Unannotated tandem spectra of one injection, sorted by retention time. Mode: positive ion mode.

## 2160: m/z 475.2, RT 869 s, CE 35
177.0, int 13
245.9, int 21
248.0, int 23
249.0, int 15
269.1, int 13
271.2, int 13
301.2, int 57
334.1, int 14
372.7, int 18
376.9, int 12
387.2, int 22
402.8, int 12
438.4, int 17
439.4, int 13
443.2, int 19
445.3, int 100
457.3, int 97
458.2, int 11

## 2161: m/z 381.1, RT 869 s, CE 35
185.8, int 10
200.9, int 81
202.0, int 50
204.1, int 16
205.8, int 6
213.9, int 6
214.8, int 6
218.9, int 100
220.0, int 77
247.9, int 6
250.1, int 7
253.2, int 11
261.8, int 7
274.1, int 9
336.9, int 6
346.2, int 11
352.3, int 6
364.1, int 37

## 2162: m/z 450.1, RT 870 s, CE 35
189.0, int 14
285.0, int 2
303.2, int 10
321.2, int 4
432.1, int 100

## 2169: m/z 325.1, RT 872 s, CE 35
145.0, int 1
163.0, int 2
204.1, int 2
212.1, int 4
253.0, int 1
258.9, int 2
263.0, int 1
268.1, int 100
269.1, int 21
270.8, int 2
288.8, int 9
306.9, int 3

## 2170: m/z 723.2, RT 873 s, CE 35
261.5, int 23
266.0, int 18
282.2, int 18
323.0, int 35
348.1, int 49
404.7, int 23
416.2, int 14
482.7, int 17
526.6, int 18
545.7, int 15
551.5, int 100
560.2, int 56
571.9, int 48
587.8, int 16
631.8, int 25
663.3, int 47
704.2, int 24
714.0, int 47

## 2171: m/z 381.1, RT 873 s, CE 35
174.7, int 6
200.9, int 67
201.9, int 74
204.0, int 19
219.0, int 53
220.1, int 100
240.0, int 6
249.9, int 15
253.2, int 14
262.1, int 7
269.9, int 11
273.9, int 7
291.8, int 12
294.4, int 7
321.9, int 8
338.3, int 8
364.2, int 47
373.2, int 15

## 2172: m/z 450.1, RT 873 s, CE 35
189.0, int 13
285.1, int 2
303.1, int 10
321.1, int 4
357.2, int 1
432.2, int 100

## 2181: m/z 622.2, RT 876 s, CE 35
234.2, int 1
280.1, int 100
288.9, int 1
322.8, int 7
325.0, int 1
370.1, int 3
396.8, int 2
406.9, int 1
442.1, int 1
451.0, int 5
454.6, int 4
489.0, int 2
490.1, int 2
559.0, int 2
560.2, int 2
586.3, int 3
587.1, int 4
604.2, int 2

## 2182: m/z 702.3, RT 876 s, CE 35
395.2, int 17
402.2, int 20
406.2, int 22
465.6, int 19
486.5, int 47
530.6, int 51
531.2, int 72
534.5, int 20
553.0, int 32
555.4, int 20
569.4, int 73
573.1, int 20
578.3, int 54
580.1, int 32
590.0, int 21
641.2, int 27
682.3, int 19
684.0, int 100

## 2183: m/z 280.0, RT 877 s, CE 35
99.8, int 6
117.9, int 2
145.9, int 100
234.0, int 17
262.0, int 15

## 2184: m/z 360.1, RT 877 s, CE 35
143.9, int 4
144.7, int 5
203.0, int 4
213.1, int 5
221.2, int 4
248.1, int 4
271.1, int 47
273.0, int 76
278.0, int 6
290.1, int 6
302.2, int 5
315.1, int 54
317.2, int 5
325.8, int 100
333.2, int 7
343.1, int 56
343.8, int 74
351.9, int 10

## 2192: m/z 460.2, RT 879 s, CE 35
162.9, int 7
181.0, int 16
288.8, int 9
297.3, int 8
298.1, int 62
299.0, int 13
300.1, int 10
313.4, int 10
322.1, int 9
325.0, int 100
326.1, int 7
332.3, int 11
398.1, int 6
412.7, int 7
415.7, int 15
418.5, int 27
442.3, int 68
443.3, int 28

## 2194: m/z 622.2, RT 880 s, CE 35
222.8, int 2
234.1, int 2
280.1, int 100
290.4, int 2
316.3, int 3
323.0, int 4
324.8, int 2
342.5, int 2
343.1, int 1
361.0, int 2
442.0, int 3
446.2, int 2
451.1, int 17
472.7, int 2
489.5, int 2
586.7, int 4
592.0, int 2
604.2, int 3

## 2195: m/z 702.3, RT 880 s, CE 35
280.2, int 14
283.2, int 15
302.2, int 13
360.5, int 17
366.0, int 10
374.2, int 14
378.2, int 20
411.4, int 11
449.1, int 24
479.5, int 9
492.0, int 31
529.6, int 100
530.6, int 8
553.5, int 13
580.2, int 33
611.8, int 71
666.3, int 30
684.7, int 31

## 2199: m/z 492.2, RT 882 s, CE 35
150.0, int 100
185.0, int 9
213.0, int 3
242.3, int 5
296.5, int 3
301.3, int 10
302.1, int 3
318.3, int 3
329.8, int 5
341.2, int 3
360.3, int 20
363.3, int 4
393.3, int 38
402.3, int 6
426.0, int 4
447.4, int 3
455.9, int 5
474.1, int 8

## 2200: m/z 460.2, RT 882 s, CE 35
248.2, int 25
252.0, int 19
264.1, int 31
276.9, int 21
280.0, int 100
288.9, int 60
297.4, int 34
298.2, int 46
309.3, int 20
325.0, int 63
345.1, int 61
361.3, int 18
398.2, int 43
415.3, int 56
417.7, int 29
424.2, int 18
442.2, int 65
443.1, int 21

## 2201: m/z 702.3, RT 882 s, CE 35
227.0, int 35
360.4, int 100
396.3, int 23
485.8, int 9
501.0, int 9
522.1, int 19
537.3, int 20
540.2, int 44
541.1, int 27
552.9, int 20
555.5, int 9
562.1, int 16
572.0, int 26
574.1, int 14
580.0, int 61
612.4, int 27
640.1, int 18
684.2, int 61

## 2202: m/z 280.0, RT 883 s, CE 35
99.9, int 5
117.8, int 2
145.9, int 100
192.0, int 1
234.1, int 17
262.0, int 14

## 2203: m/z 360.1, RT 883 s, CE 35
163.0, int 9
212.9, int 5
215.0, int 6
245.0, int 5
260.0, int 8
270.8, int 36
271.8, int 7
273.0, int 59
277.8, int 13
279.3, int 10
283.0, int 6
289.9, int 22
307.9, int 12
315.1, int 79
325.4, int 46
326.1, int 62
343.1, int 100
344.0, int 73

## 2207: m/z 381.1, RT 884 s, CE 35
179.0, int 2
200.0, int 2
201.0, int 65
203.2, int 1
211.2, int 5
219.0, int 100
234.0, int 3
249.1, int 21
251.3, int 11
260.4, int 3
261.1, int 3
288.8, int 3
291.1, int 9
319.9, int 1
320.7, int 6
336.9, int 10
363.1, int 9

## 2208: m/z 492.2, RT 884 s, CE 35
149.9, int 100
227.1, int 2
261.0, int 3
296.3, int 2
309.2, int 2
317.4, int 2
327.3, int 2
345.2, int 3
360.2, int 8
393.3, int 21
402.3, int 3
411.2, int 2
415.3, int 2
417.2, int 4
438.3, int 2
447.5, int 2
455.7, int 1
474.0, int 3

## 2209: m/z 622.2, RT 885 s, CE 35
264.8, int 2
280.1, int 100
324.9, int 2
327.1, int 2
370.1, int 2
372.0, int 4
419.2, int 2
450.9, int 14
459.6, int 2
473.3, int 4
489.0, int 2
490.2, int 4
514.0, int 4
531.9, int 3
551.0, int 2
560.0, int 2
586.4, int 3
604.1, int 3

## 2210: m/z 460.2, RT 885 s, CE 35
161.5, int 20
229.0, int 16
231.2, int 17
240.4, int 20
274.2, int 24
280.2, int 38
297.3, int 20
298.0, int 100
309.4, int 75
314.3, int 16
324.9, int 65
328.3, int 44
331.2, int 17
345.4, int 37
354.3, int 14
361.3, int 14
430.4, int 25
442.2, int 72

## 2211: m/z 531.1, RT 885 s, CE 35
249.0, int 4
276.9, int 25
279.1, int 1
289.0, int 4
306.8, int 30
308.9, int 6
319.0, int 1
336.8, int 16
351.1, int 8
369.0, int 20
379.0, int 1
397.0, int 100
513.0, int 1

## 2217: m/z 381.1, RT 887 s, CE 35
130.0, int 4
158.0, int 2
161.7, int 4
179.2, int 4
184.1, int 2
201.0, int 100
219.0, int 94
225.0, int 4
249.2, int 2
252.1, int 7
261.0, int 2
290.0, int 2
291.0, int 7
321.1, int 8
337.2, int 6
344.8, int 7
362.1, int 11
363.0, int 22

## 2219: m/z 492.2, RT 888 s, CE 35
148.0, int 2
150.0, int 100
261.3, int 1
263.1, int 1
311.7, int 2
317.2, int 1
344.2, int 1
345.2, int 3
359.2, int 1
360.1, int 3
362.7, int 2
393.1, int 10
402.2, int 1
464.1, int 1
474.3, int 4
475.1, int 2

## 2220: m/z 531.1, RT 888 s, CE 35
249.0, int 3
277.1, int 26
278.9, int 1
289.0, int 5
306.9, int 37
308.9, int 8
336.2, int 1
336.9, int 14
351.0, int 9
369.0, int 24
379.1, int 1
396.9, int 100

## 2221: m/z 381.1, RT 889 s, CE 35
201.0, int 81
202.0, int 41
203.0, int 100
218.9, int 42
220.0, int 56
220.9, int 86
250.1, int 22
251.0, int 63
266.9, int 21
287.0, int 52
293.0, int 19
302.2, int 16
321.1, int 22
329.2, int 15
347.2, int 41
351.0, int 19
364.5, int 48
365.2, int 91

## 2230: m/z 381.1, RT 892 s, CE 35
156.0, int 3
179.0, int 3
200.9, int 70
218.1, int 4
219.1, int 100
249.4, int 10
251.4, int 2
252.1, int 2
261.3, int 2
291.2, int 4
305.1, int 6
306.0, int 7
315.0, int 3
319.2, int 5
321.0, int 5
337.0, int 14
344.2, int 4
363.1, int 14

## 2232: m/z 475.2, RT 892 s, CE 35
132.6, int 21
245.1, int 12
254.2, int 15
269.1, int 26
271.2, int 44
297.1, int 13
301.2, int 75
304.5, int 12
305.5, int 24
309.9, int 9
329.2, int 13
346.3, int 27
409.8, int 31
429.2, int 9
435.7, int 27
445.4, int 100
457.2, int 42
458.3, int 8

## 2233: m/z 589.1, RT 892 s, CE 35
277.0, int 15
288.9, int 2
306.9, int 26
319.0, int 5
337.0, int 10
346.9, int 2
349.0, int 2
367.0, int 24
373.0, int 3
391.0, int 17
397.0, int 28
409.0, int 69
425.2, int 1
426.0, int 5
427.0, int 100
544.1, int 3
545.0, int 3
570.9, int 12

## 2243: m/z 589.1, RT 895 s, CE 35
276.9, int 13
289.1, int 2
306.4, int 2
307.0, int 23
319.0, int 4
336.8, int 9
355.1, int 1
367.0, int 25
373.1, int 2
391.0, int 12
396.3, int 3
396.9, int 20
409.0, int 65
425.9, int 3
427.0, int 100
544.1, int 6
570.2, int 1
571.0, int 7

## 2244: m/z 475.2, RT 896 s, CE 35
132.9, int 7
206.7, int 8
231.1, int 11
249.0, int 24
269.2, int 8
271.2, int 22
283.3, int 6
301.2, int 26
304.3, int 12
328.4, int 6
342.9, int 32
377.2, int 7
411.0, int 18
413.0, int 7
439.0, int 17
445.2, int 100
447.3, int 16
457.2, int 41

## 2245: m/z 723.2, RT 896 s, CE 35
245.3, int 28
310.1, int 20
348.2, int 20
404.1, int 27
416.4, int 26
423.3, int 75
470.9, int 64
488.0, int 78
528.2, int 24
542.9, int 25
546.9, int 49
560.9, int 17
600.4, int 100
625.2, int 31
645.1, int 48
659.8, int 45
704.5, int 51
723.2, int 21

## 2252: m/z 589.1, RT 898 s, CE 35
277.0, int 13
288.9, int 2
306.9, int 24
319.0, int 4
336.9, int 10
347.0, int 2
366.9, int 25
373.1, int 3
390.5, int 3
391.1, int 11
396.2, int 2
397.0, int 20
409.0, int 62
426.9, int 100
499.0, int 1
544.1, int 4
545.1, int 2
571.0, int 5

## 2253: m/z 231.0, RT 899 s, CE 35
124.1, int 18
130.2, int 8
140.1, int 17
141.9, int 37
143.0, int 14
156.0, int 11
158.9, int 18
168.2, int 20
170.2, int 17
173.0, int 20
183.9, int 15
185.0, int 33
187.0, int 12
188.8, int 10
202.8, int 28
212.1, int 64
213.1, int 100
214.1, int 20

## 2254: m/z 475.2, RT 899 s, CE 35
152.0, int 47
207.3, int 31
225.1, int 34
226.1, int 26
259.3, int 68
271.4, int 35
300.5, int 42
301.2, int 89
310.5, int 48
312.6, int 55
349.0, int 27
419.4, int 26
440.2, int 41
445.3, int 85
447.5, int 36
452.5, int 100
457.2, int 26
458.4, int 27

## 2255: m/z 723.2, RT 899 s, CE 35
305.0, int 13
348.2, int 21
379.0, int 79
409.1, int 20
415.3, int 24
423.2, int 50
445.2, int 18
471.1, int 17
487.0, int 25
510.0, int 49
530.6, int 39
542.2, int 47
572.4, int 29
591.0, int 23
600.8, int 21
686.3, int 34
704.7, int 100
705.5, int 43

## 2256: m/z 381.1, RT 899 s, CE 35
142.0, int 10
200.8, int 89
202.0, int 59
210.0, int 16
215.9, int 43
217.8, int 24
219.0, int 69
220.0, int 100
242.1, int 12
254.0, int 12
259.9, int 13
292.0, int 45
296.3, int 11
307.1, int 21
336.0, int 33
346.1, int 10
359.6, int 12
364.2, int 75

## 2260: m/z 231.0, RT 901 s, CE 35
80.9, int 11
85.0, int 11
98.1, int 20
101.7, int 15
142.0, int 14
142.9, int 36
145.1, int 14
160.0, int 32
161.1, int 32
170.8, int 32
173.1, int 52
185.0, int 13
187.0, int 20
189.3, int 29
201.7, int 16
203.0, int 51
212.3, int 100
213.1, int 17

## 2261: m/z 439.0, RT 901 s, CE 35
304.9, int 3
315.0, int 2
333.0, int 8
335.1, int 1
377.0, int 5
394.0, int 18
395.1, int 5
402.9, int 11
420.9, int 100

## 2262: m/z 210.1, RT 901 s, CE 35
174.9, int 5
192.8, int 100

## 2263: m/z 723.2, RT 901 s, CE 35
248.0, int 27
306.9, int 34
361.3, int 19
380.1, int 35
409.3, int 13
411.0, int 41
423.3, int 30
471.3, int 70
487.2, int 75
528.2, int 79
528.9, int 17
531.0, int 100
532.8, int 34
547.0, int 83
625.4, int 18
641.5, int 17
663.2, int 46
691.6, int 40

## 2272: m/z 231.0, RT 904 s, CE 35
80.5, int 21
105.0, int 14
124.0, int 30
129.0, int 20
132.1, int 12
142.8, int 53
146.1, int 14
152.6, int 8
160.0, int 17
165.0, int 11
166.0, int 19
173.3, int 72
185.3, int 43
199.3, int 28
201.9, int 10
212.2, int 100
213.1, int 94
214.3, int 15

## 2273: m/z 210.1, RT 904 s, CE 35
174.9, int 6
192.8, int 100

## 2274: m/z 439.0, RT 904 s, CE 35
305.0, int 3
315.0, int 2
333.0, int 7
335.1, int 1
377.0, int 4
394.0, int 4
395.0, int 7
403.0, int 10
420.9, int 100

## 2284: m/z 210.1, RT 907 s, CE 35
174.9, int 7
192.8, int 100

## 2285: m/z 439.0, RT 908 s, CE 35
305.1, int 4
315.0, int 2
333.0, int 7
335.1, int 1
376.9, int 5
394.0, int 7
395.1, int 7
403.0, int 10
420.9, int 100

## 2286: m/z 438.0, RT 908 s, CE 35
308.2, int 2
348.0, int 1
394.0, int 100
400.9, int 1
419.0, int 12
420.1, int 6

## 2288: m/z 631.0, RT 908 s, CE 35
349.1, int 1
409.0, int 2
421.0, int 16
439.0, int 100
450.9, int 2
469.1, int 2
533.2, int 1

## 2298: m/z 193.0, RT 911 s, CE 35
146.8, int 8
174.8, int 100

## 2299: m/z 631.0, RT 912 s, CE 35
378.9, int 2
402.9, int 1
409.0, int 2
421.0, int 6
439.0, int 100
469.1, int 2
534.2, int 2
611.7, int 1

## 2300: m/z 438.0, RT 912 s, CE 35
347.9, int 2
394.0, int 100
419.0, int 3
420.0, int 4

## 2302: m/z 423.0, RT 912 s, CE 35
231.0, int 5
260.6, int 3
276.3, int 2
301.1, int 3
308.1, int 3
317.2, int 3
321.2, int 8
324.9, int 4
333.3, int 3
342.9, int 2
349.9, int 5
358.7, int 51
359.3, int 6
360.9, int 9
376.8, int 8
385.7, int 17
405.0, int 100
414.7, int 3

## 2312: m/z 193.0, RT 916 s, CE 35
146.9, int 6
174.8, int 100

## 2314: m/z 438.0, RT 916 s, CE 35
393.9, int 100
418.9, int 5
419.9, int 5

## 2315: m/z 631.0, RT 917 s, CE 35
304.9, int 1
377.1, int 1
420.3, int 2
421.0, int 9
438.2, int 4
439.0, int 100

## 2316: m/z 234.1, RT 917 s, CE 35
120.9, int 3
138.0, int 4
162.0, int 6
164.1, int 3
171.9, int 4
174.0, int 8
174.9, int 9
188.1, int 51
188.9, int 7
190.5, int 3
191.7, int 12
198.0, int 5
198.9, int 6
201.8, int 10
205.1, int 3
206.1, int 31
216.0, int 100
217.1, int 38

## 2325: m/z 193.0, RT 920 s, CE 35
146.9, int 6
174.8, int 100

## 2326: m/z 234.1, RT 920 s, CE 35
120.1, int 4
161.9, int 8
164.0, int 4
172.3, int 5
174.0, int 5
176.0, int 3
186.9, int 4
188.0, int 34
189.1, int 4
192.1, int 14
198.0, int 6
201.9, int 9
205.1, int 4
206.1, int 37
215.0, int 9
216.1, int 100
217.1, int 28
234.1, int 5

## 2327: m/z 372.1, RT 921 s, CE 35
128.9, int 5
138.8, int 2
146.9, int 5
157.0, int 3
174.9, int 33
180.1, int 6
192.9, int 100
209.9, int 42
337.0, int 2
354.1, int 7
354.8, int 14

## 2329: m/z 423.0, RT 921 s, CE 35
231.0, int 8
236.8, int 3
260.9, int 3
301.0, int 4
316.9, int 4
321.2, int 12
324.9, int 6
327.0, int 6
334.6, int 3
350.0, int 3
357.6, int 4
358.7, int 49
361.1, int 10
363.0, int 7
385.6, int 27
386.4, int 7
405.0, int 100
414.4, int 8

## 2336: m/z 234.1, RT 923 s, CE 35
90.0, int 4
124.0, int 4
130.2, int 3
147.0, int 4
162.1, int 8
170.5, int 5
173.9, int 5
178.0, int 5
188.1, int 40
189.0, int 6
190.0, int 8
192.1, int 9
197.8, int 7
202.1, int 8
204.1, int 5
206.1, int 24
216.1, int 100
217.0, int 25

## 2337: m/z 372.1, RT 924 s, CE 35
129.0, int 5
139.0, int 2
146.8, int 5
157.0, int 2
174.9, int 32
180.0, int 6
192.8, int 100
210.0, int 46
337.0, int 1
353.9, int 2
354.7, int 18

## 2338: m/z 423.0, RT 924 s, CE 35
177.0, int 3
231.0, int 20
302.2, int 7
317.0, int 6
324.9, int 9
341.0, int 4
343.0, int 3
348.2, int 9
350.6, int 3
354.6, int 2
358.6, int 25
360.8, int 12
363.4, int 3
376.8, int 7
380.9, int 3
385.6, int 32
404.9, int 100
406.9, int 4

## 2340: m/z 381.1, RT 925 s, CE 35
156.0, int 16
162.0, int 26
163.1, int 11
179.0, int 54
180.2, int 19
201.0, int 88
202.0, int 11
219.0, int 100
245.2, int 15
249.0, int 13
251.0, int 54
252.1, int 20
305.1, int 27
321.2, int 15
334.0, int 14
349.0, int 17
362.1, int 15
363.1, int 72

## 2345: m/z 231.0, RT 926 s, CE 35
126.8, int 12
156.9, int 32
158.8, int 27
167.3, int 27
168.0, int 18
174.8, int 8
177.1, int 17
188.1, int 54
195.5, int 18
202.8, int 21
212.2, int 17
213.0, int 100
214.1, int 25
216.2, int 24

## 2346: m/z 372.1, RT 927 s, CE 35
128.9, int 5
138.9, int 1
146.9, int 5
156.9, int 2
174.9, int 35
180.0, int 5
192.8, int 100
210.0, int 44
337.0, int 1
353.4, int 1
354.6, int 18

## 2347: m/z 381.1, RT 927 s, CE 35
115.8, int 6
161.9, int 12
179.0, int 63
201.0, int 100
202.1, int 14
219.0, int 69
245.1, int 12
251.1, int 20
284.3, int 14
288.1, int 6
291.2, int 7
305.1, int 25
334.2, int 12
335.3, int 8
342.7, int 6
351.4, int 10
362.3, int 23
363.2, int 49

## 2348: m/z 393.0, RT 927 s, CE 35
149.1, int 1
201.0, int 1
230.9, int 100
375.0, int 1

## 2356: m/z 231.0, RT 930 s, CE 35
70.9, int 45
97.8, int 25
110.8, int 13
143.9, int 13
145.0, int 20
146.2, int 17
148.8, int 41
157.0, int 16
158.8, int 19
161.1, int 12
177.1, int 26
183.0, int 24
185.2, int 100
189.1, int 21
195.0, int 36
212.1, int 51
212.9, int 71
214.0, int 19

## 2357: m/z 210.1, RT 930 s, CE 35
174.8, int 7
192.9, int 100

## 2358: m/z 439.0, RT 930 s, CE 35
270.9, int 1
305.0, int 3
314.9, int 2
333.0, int 8
335.1, int 1
359.0, int 1
376.9, int 5
394.0, int 6
395.1, int 9
403.0, int 11
420.9, int 100

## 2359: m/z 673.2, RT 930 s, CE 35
341.1, int 17
348.9, int 20
405.3, int 5
448.7, int 16
481.1, int 78
496.7, int 30
540.9, int 26
574.8, int 35
596.1, int 24
629.0, int 49
654.8, int 100
655.4, int 89

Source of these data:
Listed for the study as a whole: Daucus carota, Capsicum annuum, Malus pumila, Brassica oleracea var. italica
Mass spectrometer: LTQ-FT (Thermo Fisher Scientific)
Sample: tissue: fruit; organism: Fragaria x ananassa; isolate: KDRI2022_SE62_KP015
Project: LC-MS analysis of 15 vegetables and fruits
